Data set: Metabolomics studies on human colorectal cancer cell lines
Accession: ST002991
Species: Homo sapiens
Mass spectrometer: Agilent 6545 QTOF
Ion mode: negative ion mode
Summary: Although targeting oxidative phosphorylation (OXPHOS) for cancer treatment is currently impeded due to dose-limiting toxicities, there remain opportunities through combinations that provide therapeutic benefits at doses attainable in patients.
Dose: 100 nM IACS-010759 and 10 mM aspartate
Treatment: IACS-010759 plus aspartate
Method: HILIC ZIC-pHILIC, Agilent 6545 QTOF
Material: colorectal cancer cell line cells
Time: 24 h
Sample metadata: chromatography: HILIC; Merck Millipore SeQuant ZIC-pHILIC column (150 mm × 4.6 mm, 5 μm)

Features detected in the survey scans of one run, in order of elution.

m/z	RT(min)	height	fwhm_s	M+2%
342.047	2.08	7.0e3	18	-
726.608	2.08	6.8e3	4	-
190.999	2.08	4.4e3	12	-
416.582	2.08	4.0e3	6	-
147.009	2.08	3.9e3	9	-
138.033	2.09	8.1e3	9	-
233.039	2.09	8.0e3	6	-
508.558	2.09	8.0e3	5	-
408.083	2.09	7.7e3	6	-
325.046	2.09	7.6e3	7	-
852.181	2.09	7.1e3	7	-
707.597	2.09	6.8e3	5	-
526.076	2.09	6.5e3	5	-
853.172	2.09	6.5e3	6	-
238.051	2.09	6.4e3	7	-
199.088	2.09	6.3e3	6	-
208.025	2.09	6.3e3	15	-
405.074	2.09	6.2e3	5	-
345.087	2.09	6.1e3	8	-
687.122	2.09	5.9e3	6	-
376.031	2.09	5.4e3	7	-
611.418	2.09	5.4e3	5	-
670.104	2.09	5.3e3	6	-
164.051	2.09	5.0e3	12	-
423.082	2.09	4.8e3	7	-
121.030	2.09	4.3e3	12	-
254.044	2.09	4.1e3	3	-
535.081	2.09	3.7e3	4	-
463.399	2.09	3.6e3	3	-
626.114	2.09	3.5e3	4	-
459.098	2.09	2.9e3	5	-
1007.000	2.09	2.9e3	28	-
512.088	2.09	2.6e3	3	-
543.589	2.09	2.3e3	7	-
268.010	2.10	6.1e3	15	-
425.587	2.10	4.8e3	5	-
206.027	2.10	3.7e3	8	-
124.988	2.10	3.1e3	6	-
871.183	2.10	2.5e3	5	-
456.082	2.10	2.3e3	17	-
188.036	2.10	2.0e3	15	-
282.040	2.12	6.3e3	5	-
251.031	2.12	5.5e3	17	-
325.537	2.12	4.4e3	6	-
139.019	2.12	3.1e3	5	-
107.038	2.12	3.1e3	6	-
251.050	2.12	3.0e3	12	-
600.099	2.12	2.8e3	8	-
380.976	2.12	2.6e3	28	-
313.049	2.12	2.0e3	5	-
352.079	2.13	4.2e3	4	-
394.998	2.13	3.3e3	30	-
121.043	2.13	2.6e3	11	-
516.593	2.14	4.6e3	9	-
463.077	2.14	2.9e3	9	-
111.005	2.14	2.3e3	9	-
445.071	2.14	2.2e3	6	-
326.553	2.14	2.2e3	6	-
430.973	2.14	1.9e3	20	-
236.029	2.14	1.9e3	8	-
247.452	2.15	3.6e3	3	-
344.998	2.15	2.8e3	4	-
240.999	2.15	2.5e3	10	-
268.028	2.16	3.3e3	5	-
472.060	2.16	2.9e3	9	-
472.087	2.16	2.3e3	4	-
250.983	2.18	2.2e3	8	-
420.083	2.20	2.2e3	4	-
94.005	2.21	1.9e3	25	-
526.070	2.22	2.5e3	11	-
282.041	2.23	2.8e3	11	-
894.943	2.23	1.9e3	28	-
231.005	2.24	3.9e3	24	-
281.003	2.25	2.6e3	22	-
498.979	2.26	2.4e3	10	-
250.976	2.27	2.9e3	13	-
594.989	2.27	2.1e3	8	-
538.091	2.29	2.1e3	11	-
434.069	2.30	2.7e3	8	-
345.000	2.31	2.7e3	10	-
250.998	2.31	2.1e3	13	-
164.003	2.31	2.1e3	43	-
408.066	2.33	2.2e3	6	-
234.987	2.34	3.2e3	28	-
373.104	2.38	3.7e3	22	-
174.024	2.38	2.7e3	46	-
617.065	2.38	2.4e3	11	-
599.095	2.38	2.1e3	17	-
294.984	2.42	3.1e3	6	-
603.986	2.42	2.4e3	9	-
471.966	2.43	4.6e3	23	-
245.918	2.43	2.1e3	61	-
250.981	2.45	2.2e3	6	-
608.099	2.45	2.1e3	9	-
339.925	2.48	3.9e3	32	-
345.000	2.50	2.6e3	15	-
544.992	2.50	2.3e3	3	-
608.104	2.52	1.9e3	14	-
250.998	2.52	1.9e3	6	-
391.094	2.53	2.7e3	38	-
